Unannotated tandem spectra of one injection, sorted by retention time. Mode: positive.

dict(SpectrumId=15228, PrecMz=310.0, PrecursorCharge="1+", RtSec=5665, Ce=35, peak_list=[(281.8, 58.71), (282.7, 58.48), (297.8, 100.00)])

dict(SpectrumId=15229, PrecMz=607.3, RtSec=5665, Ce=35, peak_list=[(606.9, 100.00)])

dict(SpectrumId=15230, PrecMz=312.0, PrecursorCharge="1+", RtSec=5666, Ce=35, peak_list=[(269.3, 100.00), (291.8, 24.80), (292.7, 26.40), (293.9, 78.98)])

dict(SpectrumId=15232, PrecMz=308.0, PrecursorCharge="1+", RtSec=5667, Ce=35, peak_list=[(243.8, 39.43), (289.9, 100.00)])

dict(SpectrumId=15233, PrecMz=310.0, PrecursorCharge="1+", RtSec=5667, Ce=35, peak_list=[(178.0, 15.61), (265.7, 36.66), (268.7, 100.00), (281.7, 52.84)])

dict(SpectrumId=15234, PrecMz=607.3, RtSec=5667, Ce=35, peak_list=[(606.9, 100.00)])

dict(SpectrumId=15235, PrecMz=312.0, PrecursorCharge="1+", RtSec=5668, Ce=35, peak_list=[(270.8, 33.99), (275.8, 31.79), (283.8, 35.66), (291.3, 27.53), (293.8, 100.00)])

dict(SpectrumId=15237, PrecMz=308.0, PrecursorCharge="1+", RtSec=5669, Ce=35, peak_list=[(286.9, 100.00), (290.0, 53.32)])

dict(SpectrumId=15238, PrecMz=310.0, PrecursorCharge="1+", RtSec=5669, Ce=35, peak_list=[(252.2, 38.36), (281.7, 100.00), (289.8, 31.47), (291.8, 79.63)])

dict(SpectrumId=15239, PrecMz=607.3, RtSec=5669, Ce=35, peak_list=[(606.9, 100.00)])

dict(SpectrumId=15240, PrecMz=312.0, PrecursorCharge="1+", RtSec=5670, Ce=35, peak_list=[(291.8, 90.02), (293.7, 51.31), (295.1, 100.00), (304.3, 61.26)])

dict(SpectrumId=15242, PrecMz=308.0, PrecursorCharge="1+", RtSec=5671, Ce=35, peak_list=[(307.6, 100.00)])

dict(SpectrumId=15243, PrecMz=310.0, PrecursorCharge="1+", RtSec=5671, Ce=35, peak_list=[(267.3, 96.92), (268.0, 100.00), (268.9, 44.36), (282.7, 73.34), (288.8, 28.98), (292.0, 23.32)])

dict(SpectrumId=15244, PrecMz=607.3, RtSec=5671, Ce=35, peak_list=[(606.9, 100.00)])

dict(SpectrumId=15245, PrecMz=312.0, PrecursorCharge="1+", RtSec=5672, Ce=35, peak_list=[(269.7, 55.05), (293.7, 100.00), (309.7, 37.81)])

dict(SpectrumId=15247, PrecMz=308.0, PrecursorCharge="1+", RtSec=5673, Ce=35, peak_list=[(266.8, 54.97), (280.8, 100.00), (289.8, 50.25), (290.9, 58.55)])

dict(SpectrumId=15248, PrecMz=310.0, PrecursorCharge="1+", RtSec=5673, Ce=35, peak_list=[(292.2, 100.00)])

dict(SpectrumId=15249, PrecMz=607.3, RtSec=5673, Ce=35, peak_list=[(606.9, 100.00)])

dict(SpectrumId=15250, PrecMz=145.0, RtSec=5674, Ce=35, peak_list=[(144.5, 100.00)])

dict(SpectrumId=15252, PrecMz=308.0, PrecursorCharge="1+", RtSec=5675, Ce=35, peak_list=[(266.0, 100.00), (266.9, 12.43), (289.8, 60.98)])

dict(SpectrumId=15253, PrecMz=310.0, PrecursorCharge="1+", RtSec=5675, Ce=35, peak_list=[(294.1, 100.00)])

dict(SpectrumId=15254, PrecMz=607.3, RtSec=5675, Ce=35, peak_list=[(606.9, 100.00)])

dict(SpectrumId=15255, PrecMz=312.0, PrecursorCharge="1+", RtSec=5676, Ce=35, peak_list=[(251.9, 25.35), (294.0, 100.00), (303.3, 29.99)])

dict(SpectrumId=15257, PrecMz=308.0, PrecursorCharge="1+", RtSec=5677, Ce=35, peak_list=[(307.5, 100.00)])

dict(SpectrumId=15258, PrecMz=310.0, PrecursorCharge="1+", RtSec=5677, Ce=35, peak_list=[(252.0, 12.50), (267.7, 26.34), (268.8, 100.00), (282.8, 26.64), (283.9, 7.41), (291.7, 47.00)])

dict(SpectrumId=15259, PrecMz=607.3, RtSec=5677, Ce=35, peak_list=[(606.8, 100.00)])

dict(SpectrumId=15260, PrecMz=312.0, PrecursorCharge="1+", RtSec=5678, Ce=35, peak_list=[(253.8, 100.00), (283.9, 50.39)])

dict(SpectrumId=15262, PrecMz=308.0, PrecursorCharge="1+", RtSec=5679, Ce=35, peak_list=[(287.7, 100.00), (289.8, 31.60), (290.8, 74.05)])

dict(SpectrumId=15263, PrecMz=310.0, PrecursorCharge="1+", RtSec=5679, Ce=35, peak_list=[(274.0, 65.67), (289.1, 93.18), (292.7, 100.00), (299.8, 83.70)])

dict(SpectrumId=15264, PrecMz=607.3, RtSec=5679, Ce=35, peak_list=[(606.9, 100.00)])

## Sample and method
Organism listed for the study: Solanum lycopersicum
Acquired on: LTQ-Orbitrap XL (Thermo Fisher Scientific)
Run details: organism: Solanum lycopersicum; cultivar: Micro-Tom; tissue: fruit; ecotype: Micro-Tom; dev stage: stage 3 fruit
Title: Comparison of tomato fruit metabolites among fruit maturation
